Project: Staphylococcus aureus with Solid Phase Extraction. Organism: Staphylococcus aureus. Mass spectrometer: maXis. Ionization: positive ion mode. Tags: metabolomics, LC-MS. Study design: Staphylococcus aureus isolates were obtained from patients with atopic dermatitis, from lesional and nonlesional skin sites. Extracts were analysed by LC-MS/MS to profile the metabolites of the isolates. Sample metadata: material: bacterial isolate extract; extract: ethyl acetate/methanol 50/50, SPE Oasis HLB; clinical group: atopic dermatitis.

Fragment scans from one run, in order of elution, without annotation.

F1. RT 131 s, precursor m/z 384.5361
217.1184 ... 100
314.1689 ... 75
215.1347 ... 66
296.1556 ... 48
266.1226 ... 37
110.0706 ... 35
244.1654 ... 23
235.1216 ... 23
102.0554 ... 22
363.1851 ... 21
286.1773 ... 20
272.1639 ... 18
249.0988 ... 17
101.0676 ... 17
182.0746 ... 15
183.1518 ... 15
167.0813 ... 12
196.0577 ... 12
213.0836 ... 12
245.1690 ... 12
237.1284 ... 11
176.0764 ... 11
315.1488 ... 10
218.1205 ... 10
362.1938 ... 10
84.0463 ... 9
260.0779 ... 9
379.2012 ... 9

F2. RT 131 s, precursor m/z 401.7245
244.1289 ... 100
271.1122 ... 40
84.0510 ... 39
120.0673 ... 37
229.1538 ... 35
162.0913 ... 34
181.1297 ... 33
396.2659 ... 32
217.1164 ... 30
332.0609 ... 30
300.0576 ... 30
199.1240 ... 26
227.9204 ... 25
360.1985 ... 25
183.1564 ... 25
346.2336 ... 21
299.2141 ... 20

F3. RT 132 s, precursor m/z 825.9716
825.9694 ... 100
245.8855 ... 16
380.1423 ... 13
544.9049 ... 12
693.9453 ... 12
469.9162 ... 11
235.0855 ... 11
694.9529 ... 11
823.0295 ... 11
583.9274 ... 10
721.2407 ... 10
245.1596 ... 10
581.9357 ... 10
254.9270 ... 10
237.9729 ... 9
265.9091 ... 9
554.9604 ... 9
569.9762 ... 9
448.9968 ... 9
539.9374 ... 9
754.8234 ... 8
299.9237 ... 8
428.0622 ... 8
474.8971 ... 8
582.9490 ... 8
747.0181 ... 8
460.9786 ... 8
477.1967 ... 8

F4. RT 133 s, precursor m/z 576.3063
217.1154 ... 100
314.1720 ... 98
266.1248 ... 78
235.1243 ... 41
339.2041 ... 41
249.0971 ... 33
363.1345 ... 32
237.1279 ... 31
339.2494 ... 31
576.3100 ... 31
315.1737 ... 29
405.7192 ... 29
573.3224 ... 29
126.0546 ... 27
224.1067 ... 25
363.1724 ... 25
500.2260 ... 25
498.2518 ... 24
230.1374 ... 24
363.1948 ... 24
272.1496 ... 23
239.1334 ... 22
428.2088 ... 21
138.0663 ... 20
270.0882 ... 20
360.2850 ... 19
197.1319 ... 19
198.1151 ... 19

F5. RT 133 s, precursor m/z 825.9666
825.9684 ... 100
581.9205 ... 10
525.2855 ... 9
199.9690 ... 8
695.9263 ... 8
490.9241 ... 7
634.1206 ... 7
329.2082 ... 7
357.8897 ... 7
693.9081 ... 7
167.9368 ... 7
411.9206 ... 7
291.9265 ... 6
362.9726 ... 6
500.1830 ... 6
678.0027 ... 6
342.9109 ... 6
299.9284 ... 5
333.9159 ... 5
193.9493 ... 5
245.8901 ... 5
254.9272 ... 5
274.0891 ... 5
339.8995 ... 5
330.9525 ... 5
822.0688 ... 5
321.9258 ... 4
378.8894 ... 4

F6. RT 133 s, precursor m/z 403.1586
403.1542 ... 100
186.1008 ... 13
136.0757 ... 12
162.0839 ... 11
244.1286 ... 11
380.9074 ... 11
310.1035 ... 9
147.0740 ... 9
245.9702 ... 9
401.2813 ... 8
218.1218 ... 7
400.0447 ... 6
258.1542 ... 6
168.9152 ... 5
178.0608 ... 2

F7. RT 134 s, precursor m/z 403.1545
403.1563 ... 100
227.0973 ... 15
182.1353 ... 11
321.6578 ... 10
343.1952 ... 9
387.1977 ... 7
221.1072 ... 7
276.1586 ... 7
260.1412 ... 6
244.1323 ... 5
381.2233 ... 5
374.0793 ... 4

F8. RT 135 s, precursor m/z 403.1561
403.1597 ... 100
235.0832 ... 12
237.1100 ... 10
229.1730 ... 9
229.9617 ... 8
116.0702 ... 8
247.0815 ... 7
169.1204 ... 7
257.1253 ... 7
175.0813 ... 6
365.0352 ... 6
244.0201 ... 6
147.1002 ... 5
217.1141 ... 5
241.1502 ... 5
222.2583 ... 5
279.1067 ... 3
271.1334 ... 2

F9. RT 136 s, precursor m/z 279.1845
116.0679 ... 100
232.0012 ... 40
165.1235 ... 32
233.1191 ... 28
185.1529 ... 24
197.1246 ... 24
135.0589 ... 24
253.9177 ... 24
233.9925 ... 22
239.1300 ... 21
149.0120 ... 21
212.1074 ... 20
212.1384 ... 20
196.0582 ... 19
257.1641 ... 19
213.1398 ... 17
205.0954 ... 16
185.1075 ... 5

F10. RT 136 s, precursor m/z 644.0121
314.1696 ... 100
217.1158 ... 52
269.1040 ... 49
644.0128 ... 46
397.1649 ... 33
641.8228 ... 28
363.1759 ... 23
391.1665 ... 21
315.1725 ... 18
235.1223 ... 17
297.1721 ... 12
270.0931 ... 12
209.0937 ... 11
413.2680 ... 11
534.2646 ... 11
352.1351 ... 10
296.1500 ... 10
567.9647 ... 10
329.1299 ... 10
463.2964 ... 10
196.0837 ... 10
380.2044 ... 10
183.1499 ... 9
373.1399 ... 9
477.2649 ... 9
167.1225 ... 9
474.2203 ... 9
524.2991 ... 9

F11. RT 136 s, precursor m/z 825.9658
825.9664 ... 100
581.9404 ... 12
693.9510 ... 11
430.0038 ... 9
449.8629 ... 9
263.8944 ... 8
331.9189 ... 8
559.9581 ... 8
565.9692 ... 8
301.0259 ... 8
822.0089 ... 8
500.2232 ... 7
584.9386 ... 7
268.8813 ... 7
226.8949 ... 7
243.8905 ... 7
377.9037 ... 7
347.9235 ... 6
370.8496 ... 6
227.9256 ... 6
241.8977 ... 6
609.6680 ... 6
247.8863 ... 6
471.9436 ... 6
653.9700 ... 6
658.7048 ... 6
322.9352 ... 6
604.2897 ... 6

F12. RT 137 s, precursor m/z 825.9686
825.9659 ... 100
245.8865 ... 23
581.9316 ... 17
693.9315 ... 14
355.9173 ... 14
561.9328 ... 11
243.8849 ... 9
244.1301 ... 9
247.9361 ... 9
618.1687 ... 9
238.1523 ... 8
330.8960 ... 8
581.9693 ... 8
359.8998 ... 7
284.1082 ... 7
545.9588 ... 7
581.0806 ... 7
363.9147 ... 7
486.2417 ... 7
228.9038 ... 6
339.8851 ... 6
573.3026 ... 6
324.1523 ... 6
250.9186 ... 6
274.9247 ... 6
275.9038 ... 6
693.8694 ... 6
760.0286 ... 6

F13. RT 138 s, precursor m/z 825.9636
825.9578 ... 100
693.9459 ... 12
263.9044 ... 11
469.9200 ... 11
245.8956 ... 10
695.9461 ... 9
581.9291 ... 9
694.9581 ... 9
643.9920 ... 8
264.8823 ... 8
248.9163 ... 8
753.3066 ... 7
553.9260 ... 7
471.9129 ... 7
472.9057 ... 7
315.9292 ... 6
449.9273 ... 6
824.3030 ... 6
787.2772 ... 6
561.8953 ... 6
343.9341 ... 6
411.9290 ... 6
470.9022 ... 6
646.2858 ... 6
358.9076 ... 6
819.1054 ... 6
248.8381 ... 5
266.8779 ... 5

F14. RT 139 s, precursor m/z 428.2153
314.1717 ... 100
217.1191 ... 95
269.1038 ... 48
397.1627 ... 37
363.1735 ... 34
296.1605 ... 30
110.0716 ... 25
218.1227 ... 25
104.0547 ... 24
196.0894 ... 23
252.1589 ... 23
235.1228 ... 22
181.0878 ... 20
237.1389 ... 18
345.1650 ... 17
209.0938 ... 17
217.0570 ... 17
236.1199 ... 16
90.0462 ... 16
199.1094 ... 16
216.0934 ... 16
207.1164 ... 15
398.1628 ... 15
183.1442 ... 15
166.0576 ... 14
251.0968 ... 14
219.1266 ... 14
323.1725 ... 14

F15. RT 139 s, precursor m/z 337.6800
244.1311 ... 100
245.1270 ... 41
143.1168 ... 31
171.1081 ... 29
261.1157 ... 28
210.1062 ... 23
243.1158 ... 22
262.1327 ... 21
226.1135 ... 16
123.0532 ... 16
200.1419 ... 15
147.1083 ... 14
300.1852 ... 13
172.0863 ... 13
313.2280 ... 12
130.0551 ... 12
147.0807 ... 12
246.9463 ... 12
230.1506 ... 10
144.1164 ... 10
233.1168 ... 9
244.1776 ... 7
336.1573 ... 6
272.1058 ... 5

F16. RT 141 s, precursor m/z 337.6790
244.1297 ... 100
143.1156 ... 66
171.1115 ... 55
227.0970 ... 13
147.0749 ... 13
245.1322 ... 12
233.1281 ... 11
261.1264 ... 7
129.1012 ... 6
130.0549 ... 6
172.1122 ... 5
218.1308 ... 4
155.0937 ... 3
299.1499 ... 3
147.1123 ... 3
290.1539 ... 3
110.0699 ... 3
217.1331 ... 3

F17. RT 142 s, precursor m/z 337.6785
244.1300 ... 100
143.1180 ... 66
171.1136 ... 46
261.1189 ... 18
244.1690 ... 18
110.0741 ... 17
172.1139 ... 15
245.1281 ... 11
328.6737 ... 11
217.1301 ... 11
120.0752 ... 10
268.1670 ... 9
262.1281 ... 8
214.1324 ... 8
233.1197 ... 8
162.0856 ... 7
168.1155 ... 7
129.0950 ... 7
130.0496 ... 6
314.2011 ... 6
84.0466 ... 6
147.0731 ... 6
110.0510 ... 6
136.0755 ... 6
240.1299 ... 5
195.1061 ... 5
231.1111 ... 5
311.1268 ... 5

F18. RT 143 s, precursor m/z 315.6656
229.1544 ... 100
244.1303 ... 80
227.1066 ... 57
102.0535 ... 54
240.1358 ... 47
222.1233 ... 39
272.1355 ... 39
141.0981 ... 38
147.0784 ... 34
227.1563 ... 25
223.1354 ... 25
291.0181 ... 24
129.1023 ... 23
155.1173 ... 23
86.0991 ... 22
185.1582 ... 22
224.1390 ... 22
217.1309 ... 22
307.1469 ... 20
209.1000 ... 18
203.0660 ... 17
275.1476 ... 17
241.1123 ... 17
274.1854 ... 16
130.0496 ... 16
272.0587 ... 16
84.0193 ... 16
215.1340 ... 16

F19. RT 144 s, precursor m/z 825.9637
825.9666 ... 100
199.0083 ... 9
581.9343 ... 9
537.1516 ... 8
263.8940 ... 8
245.8922 ... 8
677.1416 ... 8
437.0032 ... 8
366.1824 ... 7
470.8709 ... 7
308.1941 ... 7
654.2742 ... 6
248.9198 ... 6
392.4697 ... 6
515.7717 ... 6
565.9775 ... 6
265.9040 ... 6
429.2181 ... 6
530.2295 ... 6
651.1938 ... 6
617.0938 ... 6
177.9781 ... 6
250.1772 ... 6
468.9055 ... 6
545.9754 ... 6
388.9296 ... 5
247.8796 ... 5
670.1016 ... 5

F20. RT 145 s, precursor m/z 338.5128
110.0677 ... 100
129.1026 ... 50
266.1624 ... 50
217.1349 ... 45
245.1418 ... 39
226.1458 ... 36
244.1584 ... 31
245.1201 ... 27
245.1631 ... 26
248.1494 ... 26
156.0778 ... 23
245.1852 ... 23
147.1036 ... 21
120.0764 ... 21
218.1315 ... 18
270.1437 ... 18
256.1310 ... 17
168.0984 ... 17
240.1252 ... 17
159.0864 ... 16
214.1227 ... 16
106.0471 ... 16
93.0430 ... 16
296.1755 ... 16
130.1066 ... 15
257.2499 ... 15
313.1881 ... 15
84.0795 ... 14

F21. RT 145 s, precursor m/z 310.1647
244.1597 ... 100
104.0544 ... 78
217.1326 ... 33
300.1720 ... 31
245.1671 ... 25
245.1259 ... 24
166.0583 ... 22
209.1218 ... 21
279.0600 ... 17
105.0542 ... 16
227.1441 ... 15
147.0694 ... 15
221.0993 ... 15
226.1575 ... 15
206.1059 ... 14
251.1216 ... 14
246.1404 ... 14
249.1521 ... 12
255.8643 ... 12
270.0781 ... 11
106.0637 ... 3

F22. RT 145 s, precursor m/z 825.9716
825.9677 ... 100
245.8932 ... 21
581.9341 ... 20
263.9028 ... 20
469.9277 ... 14
247.8879 ... 12
430.9221 ... 12
266.1262 ... 10
725.0846 ... 10
250.9287 ... 10
355.9101 ... 9
210.9391 ... 9
433.9502 ... 9
250.9078 ... 8
337.8732 ... 8
335.9204 ... 8
568.9657 ... 8
337.9115 ... 8
317.8919 ... 8
551.0186 ... 8
583.9171 ... 8
246.8933 ... 7
266.8883 ... 7
451.1230 ... 7
559.9268 ... 7
470.9023 ... 7
548.9456 ... 7
739.3174 ... 7

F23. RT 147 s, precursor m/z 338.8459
244.1618 ... 100
110.0721 ... 69
245.1686 ... 30
181.1326 ... 26
138.0635 ... 25
147.1147 ... 21
226.1509 ... 18
173.1168 ... 17
129.0686 ... 16
268.1252 ... 16
226.1247 ... 16
120.0760 ... 15
155.0914 ... 15
130.0860 ... 15
184.1086 ... 14
266.1625 ... 14
185.1494 ... 14
277.1566 ... 13
248.1606 ... 13
283.1158 ... 13
129.0939 ... 12
189.0747 ... 12
315.1241 ... 12
209.8589 ... 12
211.0439 ... 12
218.1408 ... 12
280.0427 ... 12
217.0994 ... 12

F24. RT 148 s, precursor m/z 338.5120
244.1633 ... 100
110.0701 ... 88
217.1319 ... 40
104.0539 ... 35
248.1498 ... 26
266.1588 ... 25
205.0905 ... 25
240.1376 ... 23
100.0915 ... 23
296.1477 ... 23
147.0948 ... 22
196.0919 ... 22
226.1577 ... 21
110.0493 ... 20
183.1198 ... 20
132.1049 ... 19
198.1018 ... 18
262.0806 ... 18
334.1751 ... 18
200.0556 ... 17
205.1506 ... 16
220.1097 ... 16
120.0887 ... 16
187.7919 ... 16
320.1382 ... 15
232.1750 ... 15
256.1488 ... 15
229.1582 ... 15

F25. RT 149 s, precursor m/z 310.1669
104.0519 ... 100
244.1638 ... 56
310.1660 ... 20
217.1345 ... 14
226.1526 ... 9
245.1680 ... 8
129.1009 ... 7
245.1275 ... 6
105.0555 ... 5
106.0468 ... 4
286.1697 ... 3

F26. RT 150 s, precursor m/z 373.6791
244.1619 ... 100
195.0782 ... 52
259.0763 ... 52
167.0795 ... 35
233.0928 ... 24
245.1710 ... 22
147.1118 ... 18
101.1060 ... 16
217.1333 ... 16
85.0648 ... 14
179.0780 ... 12
215.0937 ... 11
244.0851 ... 10
156.0836 ... 9
148.1183 ... 9
254.1588 ... 9
129.1064 ... 9
260.0785 ... 9
235.1005 ... 8
286.1400 ... 8
169.0946 ... 7
195.0522 ... 7
185.0863 ... 7
245.1291 ... 7
256.1755 ... 7
120.0129 ... 7
231.0871 ... 6
264.1462 ... 6

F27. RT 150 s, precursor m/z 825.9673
825.9727 ... 100
263.9001 ... 12
693.9409 ... 10
109.8511 ... 8
805.9448 ... 8
375.0327 ... 7
815.3948 ... 7
357.8981 ... 7
277.9117 ... 6
283.1815 ... 6
822.0533 ... 6
437.2131 ... 6
619.3105 ... 6
537.0732 ... 6
821.9945 ... 6
823.4677 ... 5
451.9343 ... 5
329.9043 ... 5
259.9570 ... 5
364.9492 ... 5
595.3134 ... 5
823.9904 ... 5
337.8988 ... 5
425.9281 ... 5
582.9452 ... 5
590.1052 ... 5
326.8206 ... 4
228.9084 ... 4

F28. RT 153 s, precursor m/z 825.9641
825.9652 ... 100
693.9417 ... 14
355.9097 ... 13
560.0488 ... 10
583.9305 ... 9
370.1999 ... 9
321.9387 ... 9
358.8806 ... 9
469.9162 ... 8
470.9387 ... 8
252.9225 ... 8
288.0849 ... 8
308.1269 ... 8
808.1972 ... 8
213.1414 ... 7
252.0831 ... 7
317.9495 ... 7
245.9254 ... 7
247.8903 ... 7
581.9223 ... 7
261.1300 ... 7
336.1808 ... 6
675.9661 ... 6
299.1337 ... 6
358.9099 ... 6
561.8706 ... 6
675.4088 ... 6
357.9094 ... 6

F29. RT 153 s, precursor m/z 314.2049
201.1187 ... 100
314.2012 ... 74
284.1300 ... 26
202.1145 ... 23
169.1293 ... 21
112.1146 ... 19
197.1324 ... 19
230.1381 ... 19
132.1035 ... 18
202.0945 ... 17
257.0058 ... 16
149.0583 ... 15
243.1324 ... 14
270.1213 ... 13
256.1265 ... 13
309.9435 ... 13
211.0946 ... 12
206.1864 ... 11
180.1096 ... 10
202.2166 ... 4
267.1183 ... 3

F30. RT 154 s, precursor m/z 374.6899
233.0912 ... 100
244.1604 ... 96
167.0804 ... 96
217.1297 ... 36
215.0799 ... 34
168.0779 ... 33
340.1306 ... 31
245.1301 ... 22
115.0397 ... 19
331.1161 ... 19
259.1427 ... 18
226.1520 ... 18
104.0512 ... 18
124.0765 ... 18
147.1025 ... 17
110.0661 ... 17
162.0703 ... 16
245.1741 ... 16
259.1230 ... 16
147.1177 ... 16
341.1234 ... 15
243.0798 ... 15
234.0990 ... 14
185.0952 ... 14
297.2284 ... 14
187.0820 ... 13
373.1758 ... 13
286.9795 ... 12

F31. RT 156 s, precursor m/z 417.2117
302.1445 ... 100
127.0855 ... 85
255.0569 ... 41
303.1497 ... 38
341.1692 ... 32
217.1336 ... 31
263.1413 ... 30
329.1008 ... 29
116.0731 ... 27
155.0473 ... 25
211.1459 ... 22
136.0687 ... 22
171.1128 ... 22
356.2037 ... 21
112.0359 ... 20
310.1549 ... 20
162.0589 ... 19
116.0608 ... 18
140.0730 ... 18
376.2083 ... 18
236.1389 ... 18
400.1829 ... 17
239.0838 ... 17
274.1576 ... 17
180.1126 ... 16
216.0831 ... 16
244.9880 ... 16
169.0941 ... 15

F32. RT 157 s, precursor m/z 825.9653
825.9625 ... 100
245.8941 ... 33
337.9000 ... 30
581.9200 ... 30
706.0767 ... 16
408.8171 ... 15
450.8815 ... 13
301.0518 ... 13
317.9430 ... 13
233.9906 ... 13
426.1448 ... 12
693.9422 ... 12
392.1740 ... 11
669.8702 ... 11
453.1423 ... 10
563.8425 ... 10
133.0611 ... 10
245.9378 ... 10
822.4160 ... 10
349.7603 ... 9
616.1629 ... 9
355.0336 ... 9
419.9251 ... 8
467.8956 ... 8
711.9802 ... 8
310.8803 ... 8
470.1523 ... 8
469.8720 ... 8

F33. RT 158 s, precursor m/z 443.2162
233.1259 ... 100
116.0680 ... 35
234.1293 ... 27
251.1319 ... 16
263.1406 ... 15
266.1590 ... 12
443.2097 ... 12
169.1339 ... 11
287.1400 ... 10
175.1326 ... 9
207.1036 ... 9
235.1273 ... 9
266.1402 ... 8
307.1402 ... 7
213.1327 ... 6
441.2188 ... 6
191.0869 ... 6
244.1366 ... 6
245.1332 ... 6
354.1471 ... 6
201.1211 ... 6
211.1508 ... 6
395.2031 ... 6
185.1653 ... 5
200.1398 ... 5
179.0871 ... 5
117.0760 ... 5
179.1252 ... 5

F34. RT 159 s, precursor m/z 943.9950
944.0012 ... 100
918.7091 ... 16
356.2025 ... 14
512.2512 ... 14
547.3172 ... 12
661.1152 ... 12
504.0647 ... 12
542.2617 ... 12
420.1166 ... 11
495.1656 ... 11
710.3236 ... 9
397.2097 ... 9
487.2165 ... 9
690.3619 ... 9
876.3306 ... 9
574.9438 ... 9
525.1174 ... 8
579.2293 ... 8
677.9791 ... 8
455.1587 ... 8
547.2720 ... 8
407.0290 ... 8
461.1772 ... 8
611.3091 ... 8
731.4563 ... 8
730.3692 ... 8
491.2408 ... 7
519.1835 ... 7

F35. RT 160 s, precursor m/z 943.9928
943.9788 ... 100
389.1973 ... 16
436.2013 ... 14
714.3453 ... 13
527.2274 ... 12
273.9248 ... 11
439.1722 ... 11
416.1951 ... 11
232.1191 ... 10
534.2589 ... 10
267.1304 ... 10
237.1251 ... 10
427.2380 ... 9
726.3386 ... 9
371.1819 ... 9
455.1442 ... 8
689.2772 ... 8
845.0760 ... 8
701.2567 ... 8
539.2831 ... 8
552.8661 ... 8
183.0923 ... 7
543.1277 ... 7
314.1608 ... 7
467.2025 ... 7
488.2335 ... 7
586.0901 ... 7
598.3162 ... 7

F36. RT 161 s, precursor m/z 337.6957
185.1633 ... 100
213.1589 ... 60
334.1689 ... 28
186.1656 ... 19
244.1305 ... 17
237.1176 ... 10
215.1395 ... 7
164.0650 ... 6
235.1479 ... 6
266.1074 ... 6
267.1173 ... 6
335.1732 ... 6
214.1504 ... 5
336.1765 ... 4
130.0527 ... 4
238.1270 ... 4
197.1401 ... 4
316.1423 ... 4
86.0965 ... 4
118.0897 ... 4
323.1924 ... 4
288.1624 ... 4
219.1137 ... 4
304.0923 ... 4
138.0481 ... 4
250.1196 ... 3
250.1457 ... 3
120.0771 ... 3

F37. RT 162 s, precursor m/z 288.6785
116.0712 ... 100
251.1532 ... 55
110.0706 ... 43
223.1492 ... 15
206.1293 ... 12
178.0939 ... 11
286.1992 ... 6
129.0972 ... 6
110.0487 ... 6
109.1040 ... 6
178.1264 ... 5
251.0918 ... 5
123.0796 ... 5
218.0778 ... 5
87.0986 ... 4
183.9885 ... 4
205.1116 ... 4
287.1074 ... 4
117.0745 ... 4
179.1370 ... 4
155.0424 ... 3
195.0787 ... 3

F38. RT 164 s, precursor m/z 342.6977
230.1125 ... 100
243.1337 ... 36
213.0892 ... 20
133.0609 ... 18
213.1636 ... 18
215.1363 ... 18
118.0844 ... 17
185.1674 ... 15
312.1938 ... 9
110.0735 ... 9
132.0782 ... 9
254.1699 ... 8
272.0995 ... 8
244.1335 ... 7
329.1819 ... 7
231.1156 ... 7
183.1506 ... 7
243.0981 ... 6
226.1447 ... 6
245.1404 ... 6
235.1089 ... 6
86.0912 ... 6
115.0906 ... 6
197.1277 ... 6
211.1405 ... 6
244.1623 ... 5
171.1116 ... 5
316.0927 ... 5

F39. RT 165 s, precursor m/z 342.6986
243.1343 ... 100
230.1095 ... 80
213.0807 ... 36
215.1362 ... 24
134.0612 ... 17
243.1087 ... 16
227.0954 ... 14
245.1146 ... 13
244.1447 ... 12
86.0991 ... 11
133.0629 ... 10
229.1508 ... 10
285.9715 ... 10
300.1129 ... 10
340.1726 ... 10
185.0889 ... 10
296.2004 ... 9
213.1470 ... 8
250.1127 ... 8
285.1216 ... 7
316.8970 ... 7
281.1015 ... 7
227.1717 ... 6
245.1478 ... 6
293.1935 ... 6
225.1190 ... 6
247.1476 ... 5
312.1558 ... 5

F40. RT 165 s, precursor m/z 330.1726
245.1157 ... 100
217.1351 ... 55
171.1143 ... 48
130.0514 ... 16
102.0558 ... 16
172.1172 ... 15
148.0593 ... 14
246.1171 ... 13
267.1129 ... 11
116.0645 ... 11
245.1640 ... 11
103.0548 ... 10
119.8579 ... 10
143.1278 ... 10
227.0717 ... 10
271.1647 ... 9
273.1621 ... 9
113.0867 ... 9
148.0452 ... 9
283.1205 ... 9
115.0822 ... 8
230.1365 ... 8
213.1540 ... 8
136.0744 ... 7
248.1184 ... 7
225.0952 ... 7
246.0948 ... 7
209.1437 ... 6

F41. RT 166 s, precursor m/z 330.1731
245.1154 ... 100
171.1130 ... 48
268.1147 ... 29
143.1161 ... 28
218.1363 ... 23
316.1613 ... 20
148.0593 ... 19
269.1613 ... 19
298.1632 ... 19
283.0668 ... 18
268.1704 ... 18
240.1675 ... 14
149.0586 ... 14
229.1628 ... 14
199.1171 ... 13
269.2762 ... 12
241.1209 ... 11
227.1018 ... 11
228.0774 ... 11
289.0705 ... 11
179.0939 ... 10
130.0285 ... 10
169.0984 ... 10
273.1335 ... 10
274.1625 ... 10
246.1360 ... 9
144.1164 ... 9
247.1002 ... 9

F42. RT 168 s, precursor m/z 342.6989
230.1129 ... 100
213.0854 ... 96
243.1297 ... 94
133.0589 ... 57
215.1352 ... 53
213.1582 ... 28
244.1353 ... 20
86.0941 ... 20
214.0911 ... 17
317.0558 ... 11
231.1089 ... 9
211.1443 ... 8
263.1302 ... 7
215.0818 ... 7
185.0928 ... 7
212.1117 ... 6
102.0435 ... 6
132.0992 ... 6
110.0660 ... 6
167.0740 ... 6
297.1797 ... 6
235.1424 ... 5
245.1128 ... 5
109.0963 ... 5
163.0779 ... 5
185.1630 ... 5
186.1619 ... 5
214.1536 ... 5

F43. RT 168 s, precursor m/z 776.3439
203.1004 ... 100
574.2507 ... 97
776.3377 ... 57
411.1917 ... 54
340.1484 ... 51
773.4266 ... 49
575.2423 ... 42
774.4315 ... 25
546.2568 ... 18
383.1851 ... 16
366.1735 ... 15
412.1787 ... 14
773.3755 ... 14
204.1037 ... 13
739.3445 ... 13
529.2189 ... 12
384.2017 ... 11
430.2629 ... 10
197.1245 ... 10
205.1331 ... 9
756.3936 ... 9
535.2464 ... 8
217.1233 ... 8
226.1269 ... 8
492.3090 ... 8
534.1429 ... 8
322.1380 ... 7
756.4529 ... 7

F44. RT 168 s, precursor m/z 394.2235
120.0654 ... 100
214.1287 ... 62
259.1288 ... 27
211.1385 ... 25
116.0681 ... 24
245.1377 ... 23
371.0624 ... 21
279.1609 ... 19
331.2126 ... 19
189.1315 ... 18
202.1368 ... 18
203.1152 ... 18
311.1917 ... 18
167.0153 ... 17
263.1445 ... 17
347.1908 ... 17
381.1808 ... 15
310.1924 ... 15
371.2117 ... 15
197.1284 ... 14
322.0374 ... 14
147.9927 ... 14
186.0733 ... 14
244.1216 ... 14
223.1235 ... 12
389.1630 ... 12
169.1059 ... 12
275.1703 ... 12

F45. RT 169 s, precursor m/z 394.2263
120.0654 ... 100
169.1070 ... 81
245.1294 ... 45
211.1467 ... 45
167.0247 ... 43
329.1726 ... 41
104.0548 ... 37
183.1484 ... 37
177.0889 ... 36
214.1272 ... 36
227.0697 ... 36
226.1313 ... 33
278.1463 ... 32
351.1562 ... 32
212.1484 ... 31
213.1208 ... 30
228.1337 ... 30
223.1172 ... 30
244.1360 ... 30
136.0788 ... 29
102.0567 ... 29
186.1198 ... 28
354.0449 ... 28
150.1294 ... 27
262.1250 ... 27
233.1492 ... 26
182.1312 ... 26
147.0756 ... 25

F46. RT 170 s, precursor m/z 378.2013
212.1014 ... 100
173.1268 ... 63
118.0772 ... 49
132.0975 ... 49
184.1087 ... 49
201.1199 ... 44
203.0609 ... 34
183.1461 ... 31
167.0794 ... 31
252.1652 ... 30
229.1606 ... 29
244.1251 ... 29
230.1598 ... 29
170.0412 ... 27
284.1433 ... 25
321.1396 ... 24
339.1408 ... 24
157.0598 ... 23
86.0994 ... 23
102.0585 ... 21
217.1372 ... 21
322.1362 ... 21
229.1445 ... 20
175.0770 ... 19
213.1614 ... 19
157.1367 ... 19
239.1338 ... 19
245.1332 ... 19

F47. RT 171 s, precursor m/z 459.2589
263.1371 ... 100
360.1920 ... 78
197.1275 ... 34
264.1424 ... 28
247.1292 ... 23
266.1280 ... 21
200.1495 ... 19
252.0960 ... 19
348.1732 ... 19
301.0770 ... 17
84.0794 ... 17
156.0726 ... 16
104.0512 ... 16
252.1698 ... 15
271.1684 ... 14
275.1641 ... 14
169.1098 ... 14
98.0619 ... 14
251.1469 ... 14
385.2047 ... 14
347.2198 ... 14
339.1818 ... 13
112.0928 ... 13
213.0652 ... 13
316.1791 ... 12
275.1247 ... 12
398.1173 ... 12
132.0854 ... 11

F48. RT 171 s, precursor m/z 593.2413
593.2430 ... 100
420.1906 ... 9
120.0804 ... 9
546.1894 ... 8
326.1979 ... 8
590.3665 ... 7
537.2191 ... 7
187.1086 ... 7
263.1213 ... 7
213.0909 ... 7
249.1050 ... 7
459.2547 ... 7
166.0936 ... 7
124.0396 ... 7
513.2658 ... 6
230.1063 ... 6
456.1869 ... 6
417.1747 ... 6
495.2320 ... 5
516.2961 ... 5
269.1285 ... 5
350.1188 ... 5
201.1361 ... 5
248.0820 ... 5
209.0889 ... 5
574.2166 ... 5
195.1115 ... 5
236.1472 ... 5

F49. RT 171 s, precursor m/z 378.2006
229.1507 ... 100
212.1032 ... 82
184.1045 ... 29
167.0742 ... 27
230.1574 ... 26
203.0736 ... 25
316.1505 ... 24
282.1428 ... 21
173.1266 ... 21
244.1261 ... 21
175.0632 ... 19
308.1531 ... 16
118.0874 ... 15
309.1084 ... 15
309.1352 ... 14
101.0631 ... 13
292.1281 ... 13
369.6979 ... 13
183.1521 ... 12
261.1612 ... 12
195.0712 ... 12
254.1492 ... 12
344.1919 ... 12
288.1561 ... 12
326.1584 ... 12
169.1319 ... 11
252.0780 ... 11
339.1608 ... 11

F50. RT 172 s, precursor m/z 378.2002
229.1520 ... 100
212.1020 ... 52
183.1462 ... 25
261.1544 ... 20
316.1425 ... 18
244.1268 ... 17
203.0668 ... 17
278.1538 ... 16
184.1110 ... 16
201.1249 ... 15
245.1334 ... 15
116.0725 ... 15
173.1271 ... 14
282.1485 ... 13
309.1479 ... 12
86.0999 ... 12
227.0968 ... 10
157.0616 ... 9
230.1519 ... 9
242.1535 ... 9
234.1656 ... 9
175.0739 ... 9
244.0850 ... 9
355.1696 ... 9
118.0915 ... 8
171.1188 ... 8
326.1789 ... 8
343.1880 ... 8

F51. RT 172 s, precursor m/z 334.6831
201.1214 ... 100
212.1003 ... 47
229.1526 ... 44
229.1118 ... 22
202.1257 ... 14
249.1604 ... 14
86.0938 ... 13
309.1492 ... 12
209.1245 ... 11
167.0792 ... 11
164.1072 ... 10
184.1046 ... 9
156.1022 ... 8
180.9930 ... 8
195.0735 ... 8
140.0182 ... 7
230.1510 ... 6
326.1678 ... 6
267.1231 ... 5
293.0775 ... 5
124.0707 ... 5
185.0979 ... 5
199.1202 ... 5
132.0828 ... 5
258.0789 ... 5
259.0075 ... 5
141.1023 ... 5
125.0666 ... 5
